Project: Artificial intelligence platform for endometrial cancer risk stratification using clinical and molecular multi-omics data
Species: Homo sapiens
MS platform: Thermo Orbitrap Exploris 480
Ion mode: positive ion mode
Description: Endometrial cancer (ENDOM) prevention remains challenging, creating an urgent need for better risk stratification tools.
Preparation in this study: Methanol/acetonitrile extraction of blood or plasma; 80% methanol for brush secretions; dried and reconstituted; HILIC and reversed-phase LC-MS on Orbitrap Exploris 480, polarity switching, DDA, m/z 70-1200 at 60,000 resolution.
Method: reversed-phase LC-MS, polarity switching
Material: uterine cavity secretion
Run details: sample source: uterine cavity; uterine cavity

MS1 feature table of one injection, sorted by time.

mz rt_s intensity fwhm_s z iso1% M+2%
570.457 553 9.5e5 26 - - -
765.234 553 8.8e5 3 - - -
809.589 553 2.3e6 32 - - -
385.292 553 1.2e6 15 - - -
832.944 553 9.8e5 5 - - -
690.526 553 7.7e5 27 - - -
822.603 553 6.9e5 3 - - -
540.474 553 6.6e5 5 - - -
705.512 554 9.0e6 3 1 38 -
683.530 554 6.9e6 3 1 39 -
449.382 554 5.6e6 3 1 22 -
77.840 554 5.2e6 4 - - -
741.583 554 3.9e6 3 1 38 -
471.365 554 3.7e6 3 - - -
806.567 554 3.5e6 26 1 50 -
721.481 554 3.3e6 3 - - -
87.177 554 3.3e6 23 - - -
1013.752 554 2.5e6 4 2 142 -
659.481 554 2.4e6 3 2 64 -
77.952 554 2.2e6 3 - - -
87.288 554 1.6e6 23 - - -
749.889 554 1.2e6 3 3 117 -
715.867 554 1.1e6 3 3 123 -
866.632 554 6.9e5 6 - - -
784.247 555 1.6e6 3 - - -
92.734 555 1.3e6 15 - - -
681.845 555 1.3e6 5 3 149 -
538.386 555 1.0e6 4 - - -
499.371 555 9.2e5 13 - - -
1064.783 555 9.0e5 3 2 193 -
818.269 555 9.0e5 5 - - -
1117.320 555 6.9e5 3 - - -
284.295 555 3.6e6 3 - - -
637.467 555 2.5e6 3 2 77 -
735.215 555 1.1e6 6 3 155 -
337.273 555 7.0e5 4 - - -
83.086 555 6.9e5 38 - - -
510.391 556 1.0e7 4 1 31 5
661.486 556 1.0e7 3 1 42 -
639.503 556 9.6e6 3 1 35 -
677.458 556 5.7e6 3 - - -
72.948 556 5.4e6 3 - - -
697.557 556 3.1e6 3 1 54 -
1042.770 556 2.3e6 4 2 112 -
73.060 556 2.2e6 3 - - -
536.407 556 2.1e6 4 1 49 -
456.404 556 1.4e6 5 - - -
1093.805 556 7.7e5 5 2 158 -
405.357 557 6.7e6 3 1 20 -
422.383 557 4.0e6 3 - - -
615.455 557 2.6e6 3 2 69 -
701.191 557 1.5e6 3 3 121 -
769.238 557 1.4e6 5 3 110 -
803.259 557 8.9e5 4 3 143 -
463.342 557 8.1e5 13 - - -
731.277 557 7.4e5 15 - - -
521.420 557 3.2e6 3 1 33 -
427.339 557 1.9e6 3 - - -
492.345 557 1.7e6 3 - - -
628.195 557 1.1e6 3 - - -
555.292 557 8.6e5 3 - - -
595.477 558 1.2e7 3 1 40 -
617.460 558 1.2e7 3 1 49 -
633.431 558 4.7e6 3 1 26 -
653.531 558 3.8e6 2 1 36 -
76.039 558 2.4e6 18 - - -
773.624 558 1.9e6 25 - - -
788.919 558 1.6e6 4 - - -
593.944 558 1.5e6 3 - - -
503.409 558 1.2e6 6 - - -
355.070 558 9.5e5 3 - - -
676.233 558 9.1e5 15 - - -
304.284 558 7.3e5 19 - - -
313.274 558 6.7e5 4 - - -
703.539 558 6.7e5 3 - - -
360.257 559 7.7e5 3 - - -
1071.792 559 1.8e6 5 2 98 -
720.590 559 1.6e6 24 - - -
754.896 559 1.4e6 4 3 72 -
720.539 559 9.9e5 4 3 115 -
90.091 560 8.7e6 20 - - -
746.605 560 2.5e6 23 - - -
581.308 560 1.7e6 3 - - -
821.601 560 1.7e6 25 1 45 -
468.345 560 1.4e6 3 - - -
571.428 560 1.3e6 3 2 86 -
433.367 560 1.1e6 4 - - -
823.275 560 1.0e6 4 - - -
378.357 560 1.0e6 3 - - -
118.128 560 9.0e5 13 - - -
288.290 560 8.9e5 19 - - -
383.313 560 8.1e5 5 - - -
75.055 560 7.8e6 11 - - -
524.298 560 5.4e6 4 1 29 -
89.116 560 5.0e6 29 - - -
589.405 560 3.4e6 3 - - -
339.289 560 2.9e6 4 1 21 -
469.392 560 2.4e6 28 1 42 -
562.423 560 2.4e6 5 1 44 -
361.331 560 1.9e6 3 - - -
609.505 560 1.6e6 3 - - -
103.125 560 1.6e6 21 - - -
145.133 560 1.4e6 82 - - -
1100.813 560 1.2e6 4 2 117 -
561.398 560 1.0e6 34 - - -
599.502 560 9.9e5 13 - - -
952.677 560 9.6e5 26 - - -
774.243 560 9.3e5 3 - - -
980.708 560 8.3e5 3 - - -
415.357 560 8.1e5 5 - - -
78.175 560 7.6e5 11 - - -
327.201 560 7.1e5 4 - - -
1080.797 560 6.6e5 3 - - -
118.086 560 6.5e5 31 - - -
908.650 561 1.6e6 35 - - -
739.886 561 1.2e6 4 3 116 -
549.416 561 1.1e6 3 2 76 -
721.507 561 8.0e5 17 - - -
996.703 561 7.4e5 17 - - -
507.369 561 6.8e5 17 - - -
721.593 562 7.4e5 26 - - -
201.160 562 7.3e5 8 - - -
808.266 562 6.7e5 4 - - -
72.081 563 9.4e6 25 - - -
565.478 563 2.2e6 3 - - -
93.037 563 2.2e6 80 - - -
796.526 563 9.7e5 26 - - -
545.380 563 2.4e6 3 - - -
475.297 563 1.6e6 3 1 29 -
592.411 563 1.3e6 3 - - -
606.428 563 1.3e6 4 - - -
737.558 563 1.1e6 3 - - -
759.232 563 9.8e5 3 - - -
1130.334 563 8.8e5 3 - - -
100.076 563 7.1e5 40 - - -
365.338 564 8.4e6 4 1 25 -
729.590 564 5.2e6 13 1 49 -
723.543 564 1.7e6 4 1 35 -
423.380 564 1.4e6 6 - - -
328.321 564 1.4e6 3 - - -
992.744 564 1.3e6 3 - - -
576.417 564 1.1e6 3 - - -
632.171 564 1.0e6 33 - - -
533.346 564 9.5e5 11 - - -
709.526 564 9.5e5 3 1 54 -
577.371 564 6.6e5 27 - - -
790.558 564 1.2e6 8 1 51 -
75.055 565 7.5e6 11 - - -
117.110 565 6.3e6 28 - - -
401.283 565 5.7e6 3 1 21 -
135.084 565 3.7e6 47 - - -
73.076 565 2.2e6 112 - - -
793.593 565 1.8e6 22 - - -
778.579 565 1.3e6 5 - - -
483.358 565 1.2e6 3 - - -
526.430 565 1.1e6 9 - - -
894.660 565 6.5e5 3 - - -
485.381 566 1.2e7 4 1 34 -
425.305 566 1.8e6 4 - - -
948.719 566 1.5e6 3 - - -
298.256 566 1.4e6 5 - - -
578.418 566 1.2e6 5 - - -
501.354 566 1.1e6 3 - - -
327.235 566 9.8e5 4 - - -
348.257 566 8.8e5 3 - - -
286.253 566 7.8e5 13 - - -
788.544 566 7.1e5 9 - - -
521.452 566 3.8e6 3 1 29 -
552.401 566 2.5e6 4 - - -
864.624 566 2.2e6 53 - - -
747.608 566 1.8e6 14 - - -
240.269 566 1.6e6 4 - - -
670.547 566 1.2e6 3 - - -
359.280 566 1.2e6 5 - - -
762.595 566 9.5e5 6 1 35 -
814.559 566 8.4e5 9 - - -
90.067 566 8.2e5 7 - - -
832.580 566 7.7e5 3 - - -
477.394 566 7.6e5 6 - - -
301.211 566 7.2e5 3 - - -
798.637 566 7.1e5 13 - - -
820.093 566 6.9e5 4 - - -
566.439 567 3.2e6 3 1 53 -
904.692 567 1.9e6 3 - - -
798.080 567 9.5e5 4 - - -
875.683 567 8.1e5 7 - - -
72.081 568 1.1e7 5 - - -
413.266 568 6.5e6 3 1 23 -
304.300 568 3.5e6 90 1 25 -
370.277 568 2.9e6 5 1 30 -
167.034 568 2.2e6 3 - - -
279.159 568 2.1e6 3 - - -
477.426 568 1.9e6 3 - - -
614.181 568 1.4e6 34 1 59 -
132.131 568 1.2e6 10 - - -
709.449 568 7.6e5 40 - - -
633.454 568 7.5e5 18 - - -
677.481 568 6.9e5 15 - - -
310.311 568 1.2e7 3 1 21 -
90.091 568 8.9e6 7 - - -
